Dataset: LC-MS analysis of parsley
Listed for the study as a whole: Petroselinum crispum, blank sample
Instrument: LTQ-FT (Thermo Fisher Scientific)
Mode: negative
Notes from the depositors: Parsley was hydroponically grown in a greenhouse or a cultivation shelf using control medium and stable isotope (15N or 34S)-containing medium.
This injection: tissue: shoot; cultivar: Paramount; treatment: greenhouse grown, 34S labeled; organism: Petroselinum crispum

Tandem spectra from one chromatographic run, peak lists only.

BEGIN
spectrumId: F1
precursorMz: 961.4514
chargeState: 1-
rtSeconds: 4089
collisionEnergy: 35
(943.5161, 18)
(917.3814, 33)
(900.3321, 12)
(874.3433, 100)
(830.3076, 15)
(729.2094, 18)
(598.1769, 22)
(580.2023, 18)
(362.3296, 20)
(344.1657, 14)
END

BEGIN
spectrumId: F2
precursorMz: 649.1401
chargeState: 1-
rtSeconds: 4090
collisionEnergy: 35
(644.0059, 5)
(631.3618, 5)
(623.5253, 7)
(608.0093, 6)
(606.2668, 100)
(605.4905, 7)
(604.4094, 21)
(515.2870, 9)
(465.9912, 7)
(461.4272, 5)
END

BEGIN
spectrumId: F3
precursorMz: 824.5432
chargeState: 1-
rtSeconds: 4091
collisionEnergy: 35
(779.6658, 8)
(765.4063, 100)
(764.6918, 17)
END

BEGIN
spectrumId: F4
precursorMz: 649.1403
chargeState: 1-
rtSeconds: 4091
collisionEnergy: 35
(630.8869, 3)
(605.2815, 100)
(603.5387, 3)
(589.1783, 3)
(580.9362, 2)
(564.5610, 2)
(268.8460, 3)
END

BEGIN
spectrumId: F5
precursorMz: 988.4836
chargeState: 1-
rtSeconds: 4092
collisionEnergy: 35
(970.2693, 33)
(958.0607, 13)
(929.4163, 10)
(924.3077, 10)
(819.0480, 10)
(728.0469, 9)
(350.2307, 12)
(308.0848, 100)
(306.2856, 24)
(290.2733, 10)
END

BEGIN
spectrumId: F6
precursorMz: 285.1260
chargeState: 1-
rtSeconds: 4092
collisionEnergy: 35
(269.0619, 30)
(267.1272, 100)
(257.0945, 3)
(249.2220, 3)
(243.3035, 3)
(241.2114, 47)
(227.2452, 3)
(225.1650, 4)
(181.0605, 3)
(153.0779, 4)
END

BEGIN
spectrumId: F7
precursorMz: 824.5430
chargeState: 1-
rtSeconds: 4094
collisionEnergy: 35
(779.6280, 12)
(765.5528, 100)
(764.9470, 46)
END

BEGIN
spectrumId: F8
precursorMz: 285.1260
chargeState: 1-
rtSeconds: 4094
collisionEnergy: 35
(270.1511, 3)
(269.2759, 12)
(267.1575, 100)
(256.8880, 5)
(249.1974, 3)
(243.2797, 2)
(241.1709, 35)
(226.8588, 4)
(225.1190, 6)
(152.9581, 9)
END

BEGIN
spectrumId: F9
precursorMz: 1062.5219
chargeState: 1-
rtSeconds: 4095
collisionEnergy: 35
(1045.3713, 100)
(1027.4031, 94)
(1019.3848, 25)
(1009.3926, 15)
(1001.5007, 89)
(1000.2971, 21)
(983.4951, 22)
(934.3804, 28)
(309.1661, 16)
(308.0120, 29)
END

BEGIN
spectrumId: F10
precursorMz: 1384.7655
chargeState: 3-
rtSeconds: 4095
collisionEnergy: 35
(1361.9612, 80)
(1352.1576, 100)
(1264.9575, 26)
(966.5645, 69)
(819.1274, 31)
END

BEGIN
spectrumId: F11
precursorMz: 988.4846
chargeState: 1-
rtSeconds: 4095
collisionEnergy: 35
(970.0533, 64)
(958.7545, 14)
(944.5098, 12)
(912.5176, 14)
(873.0780, 13)
(832.2789, 20)
(694.3973, 14)
(511.5525, 18)
(308.1135, 100)
(307.2782, 25)
END

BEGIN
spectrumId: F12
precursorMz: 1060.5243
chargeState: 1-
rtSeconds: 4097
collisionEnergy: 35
(1042.3822, 100)
(1024.4202, 37)
(1013.8176, 56)
(1006.4966, 13)
(998.3606, 66)
(980.2169, 24)
(931.4407, 17)
(751.0081, 25)
(374.0272, 16)
(306.2044, 25)
END

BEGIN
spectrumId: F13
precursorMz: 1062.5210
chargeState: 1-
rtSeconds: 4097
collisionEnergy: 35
(1045.2328, 93)
(1027.5551, 100)
(1001.4657, 75)
(983.5083, 15)
(934.1677, 32)
(825.2958, 13)
(754.4498, 12)
(728.5930, 16)
(309.3438, 13)
(308.3330, 55)
END

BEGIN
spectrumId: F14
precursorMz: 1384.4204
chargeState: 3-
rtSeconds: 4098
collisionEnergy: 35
(1386.2195, 100)
(1057.0785, 49)
END

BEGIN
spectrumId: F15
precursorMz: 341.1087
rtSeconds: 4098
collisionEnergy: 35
(325.1581, 28)
(323.3384, 85)
(296.6851, 9)
(295.0518, 10)
(182.9951, 14)
(178.9632, 100)
(160.8524, 11)
(143.0982, 9)
(118.9958, 9)
(112.9608, 27)
END

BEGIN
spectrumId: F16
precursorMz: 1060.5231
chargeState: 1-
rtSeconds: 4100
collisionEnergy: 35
(1042.1838, 94)
(1023.9343, 35)
(1015.0466, 25)
(1013.7695, 63)
(998.6909, 100)
(998.0708, 33)
(939.3634, 16)
(931.4353, 29)
(374.1070, 16)
(306.1190, 78)
END

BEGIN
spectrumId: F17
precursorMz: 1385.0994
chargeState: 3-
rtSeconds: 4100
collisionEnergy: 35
(1367.0012, 25)
(1357.8280, 100)
(1340.3850, 30)
(1325.5151, 100)
(1289.8063, 75)
(1201.6760, 54)
(832.1545, 28)
(563.0573, 25)
END

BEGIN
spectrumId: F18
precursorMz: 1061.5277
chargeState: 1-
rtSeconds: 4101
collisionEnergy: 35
(1043.4594, 100)
(1025.3416, 70)
(1014.8435, 71)
(1006.9490, 39)
(999.3027, 37)
(998.4674, 16)
(981.7500, 16)
(932.4620, 26)
(911.8793, 21)
(306.0986, 70)
END

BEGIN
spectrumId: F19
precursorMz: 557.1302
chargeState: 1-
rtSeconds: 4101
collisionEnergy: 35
(539.1806, 2)
(534.9249, 4)
(513.1200, 100)
(471.2241, 3)
(349.1727, 3)
END

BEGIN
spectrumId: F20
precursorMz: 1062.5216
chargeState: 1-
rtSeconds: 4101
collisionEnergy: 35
(1046.5601, 31)
(1045.9487, 100)
(1028.3630, 23)
(1010.4229, 22)
(1002.3717, 61)
(935.1722, 22)
(737.1485, 24)
(456.8778, 20)
(310.3804, 42)
(309.1626, 21)
END

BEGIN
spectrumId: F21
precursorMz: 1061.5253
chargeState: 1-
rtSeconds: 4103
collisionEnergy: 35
(1043.5688, 52)
(1042.9446, 31)
(1025.0470, 24)
(1015.6683, 55)
(1014.9712, 100)
(999.5706, 45)
(998.9232, 21)
(981.5417, 13)
(307.2796, 25)
(306.1644, 26)
END

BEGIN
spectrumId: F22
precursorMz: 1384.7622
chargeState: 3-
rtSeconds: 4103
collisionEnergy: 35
(1354.5471, 100)
(1298.6572, 20)
(1263.6080, 54)
(1073.7363, 24)
END

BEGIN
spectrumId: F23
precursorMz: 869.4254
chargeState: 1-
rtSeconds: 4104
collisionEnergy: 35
(851.4243, 16)
(825.2825, 9)
(823.3215, 5)
(782.4062, 100)
(764.4472, 5)
(738.3622, 18)
(637.1851, 9)
(619.4154, 5)
(506.3454, 25)
(270.1671, 12)
END

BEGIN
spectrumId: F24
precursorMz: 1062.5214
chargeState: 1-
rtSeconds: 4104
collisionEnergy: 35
(1046.1300, 100)
(1028.2965, 38)
(1017.7252, 24)
(1002.4307, 18)
(1001.5764, 10)
(984.3047, 17)
(935.6005, 26)
(796.7701, 8)
(754.9825, 17)
(308.1068, 21)
END

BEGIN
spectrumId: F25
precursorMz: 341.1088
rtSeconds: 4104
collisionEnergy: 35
(325.2720, 27)
(323.2899, 63)
(297.0748, 19)
(295.0922, 18)
(281.0834, 16)
(235.0452, 12)
(178.9958, 100)
(161.1311, 10)
(143.0431, 17)
(113.0147, 11)
END

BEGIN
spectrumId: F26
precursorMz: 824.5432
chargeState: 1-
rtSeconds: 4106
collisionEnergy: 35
(764.3784, 100)
END

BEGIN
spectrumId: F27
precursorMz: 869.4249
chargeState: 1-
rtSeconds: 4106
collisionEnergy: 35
(851.2914, 6)
(825.3328, 14)
(808.4687, 5)
(782.3719, 100)
(738.4370, 26)
(637.3616, 5)
(619.3392, 3)
(506.3006, 23)
(488.3661, 4)
(270.1588, 8)
END

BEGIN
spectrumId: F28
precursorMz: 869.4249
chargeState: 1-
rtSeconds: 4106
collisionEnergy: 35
(852.4131, 27)
(826.3803, 11)
(808.5748, 8)
(784.0258, 6)
(783.3331, 100)
(739.2460, 14)
(708.6765, 8)
(638.4686, 6)
(507.3830, 12)
(506.3762, 14)
END

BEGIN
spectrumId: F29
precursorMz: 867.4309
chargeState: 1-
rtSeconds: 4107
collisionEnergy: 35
(849.3482, 17)
(823.7083, 7)
(823.1017, 8)
(806.3312, 5)
(780.4025, 100)
(736.4814, 11)
(617.1777, 5)
(504.3023, 21)
(486.2711, 5)
(268.1787, 5)
END

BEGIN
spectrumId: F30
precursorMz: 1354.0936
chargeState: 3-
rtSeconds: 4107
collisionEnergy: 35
(1588.9220, 4)
(1580.5521, 4)
(1531.7108, 4)
(1336.3878, 3)
(1329.3132, 13)
(1324.4473, 100)
(1318.9309, 7)
(1314.2224, 26)
(1308.6807, 4)
(1258.2018, 4)
END
